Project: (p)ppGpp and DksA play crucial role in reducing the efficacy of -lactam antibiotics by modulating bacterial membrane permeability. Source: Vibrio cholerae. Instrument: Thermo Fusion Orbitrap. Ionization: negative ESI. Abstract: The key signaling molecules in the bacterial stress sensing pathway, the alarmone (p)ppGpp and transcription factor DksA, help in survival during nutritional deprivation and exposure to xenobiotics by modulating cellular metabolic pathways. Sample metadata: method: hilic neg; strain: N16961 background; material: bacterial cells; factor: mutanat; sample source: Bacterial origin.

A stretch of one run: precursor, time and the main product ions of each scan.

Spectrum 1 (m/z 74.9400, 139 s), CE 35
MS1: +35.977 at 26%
x = { 55.646, 60.220, 66.769, 68.905 };
i = { 93, 90, 100, 84 };

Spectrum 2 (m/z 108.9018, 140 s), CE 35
x = { 52.997, 85.954, 88.921, 108.902 };
i = { 13, 16, 20, 100 };

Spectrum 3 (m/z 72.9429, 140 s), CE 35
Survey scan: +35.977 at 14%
x = { 72.943 };
i = { 100 };

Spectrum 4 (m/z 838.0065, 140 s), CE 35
x = { 70.946, 72.943, 87.972, 89.969, 123.949, 125.946, 140.975, 142.973, 144.969, 193.978, 195.976, 356.983, 408.987, 409.985, 444.655, 445.987, 462.324, 462.988, 463.654, 464.320, 464.987, 481.987 };
i = { 97, 60, 83, 51, 44, 46, 99, 100, 35, 40, 66, 32, 38, 47, 32, 28, 29, 57, 32, 29, 43, 28 };

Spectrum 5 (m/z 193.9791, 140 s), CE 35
x = { 59.165, 68.285, 70.946, 71.515, 73.805, 77.517, 84.360, 87.972, 88.670, 89.825, 92.704, 172.900, 173.543 };
i = { 4, 4, 100, 4, 4, 4, 4, 20, 4, 4, 4, 4, 8 };

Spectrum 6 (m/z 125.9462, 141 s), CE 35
x = { 54.845, 55.725, 68.995, 88.804 };
i = { 86, 83, 100, 99 };

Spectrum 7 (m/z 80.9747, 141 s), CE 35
x = { 51.038, 51.079, 57.217, 68.122, 78.205 };
i = { 95, 100, 96, 97, 89 };

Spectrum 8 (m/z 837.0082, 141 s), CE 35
x = { 70.946, 72.943, 87.972, 89.969, 123.949, 125.946, 140.975, 142.973, 144.969, 193.979, 195.976, 248.979, 355.983, 356.982, 408.987, 409.987, 436.488, 444.655, 445.319, 445.987, 462.988, 481.323 };
i = { 98, 56, 89, 38, 56, 42, 100, 92, 27, 42, 50, 30, 30, 40, 27, 44, 26, 27, 27, 32, 78, 34 };

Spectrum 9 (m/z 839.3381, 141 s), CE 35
x = { 70.946, 72.943, 87.972, 89.969, 123.949, 125.946, 140.975, 142.972, 144.969, 195.976, 197.972, 303.980, 409.986, 428.321, 436.486, 445.987, 462.989, 463.654, 463.986, 464.986, 481.322, 482.652 };
i = { 77, 64, 47, 61, 32, 60, 74, 100, 43, 52, 29, 32, 36, 31, 23, 26, 48, 26, 31, 49, 31, 26 };

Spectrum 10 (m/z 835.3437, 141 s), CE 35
x = { 70.946, 72.943, 87.972, 89.969, 123.949, 125.946, 140.975, 142.972, 193.979, 195.975, 301.982, 354.985, 356.982, 407.989, 408.988, 409.986, 443.988, 460.991, 461.657, 462.989, 478.662, 479.326 };
i = { 100, 42, 60, 37, 49, 44, 100, 79, 50, 28, 32, 30, 28, 41, 24, 34, 22, 27, 38, 59, 24, 38 };

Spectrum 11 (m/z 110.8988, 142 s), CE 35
x = { 50.479, 51.111, 66.204, 75.008, 75.549, 84.722, 88.698, 97.946, 110.899 };
i = { 20, 20, 19, 53, 19, 22, 20, 20, 100 };

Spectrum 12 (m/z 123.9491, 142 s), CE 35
x = { 54.807, 65.430, 70.808, 105.854, 115.136 };
i = { 98, 96, 95, 100, 82 };
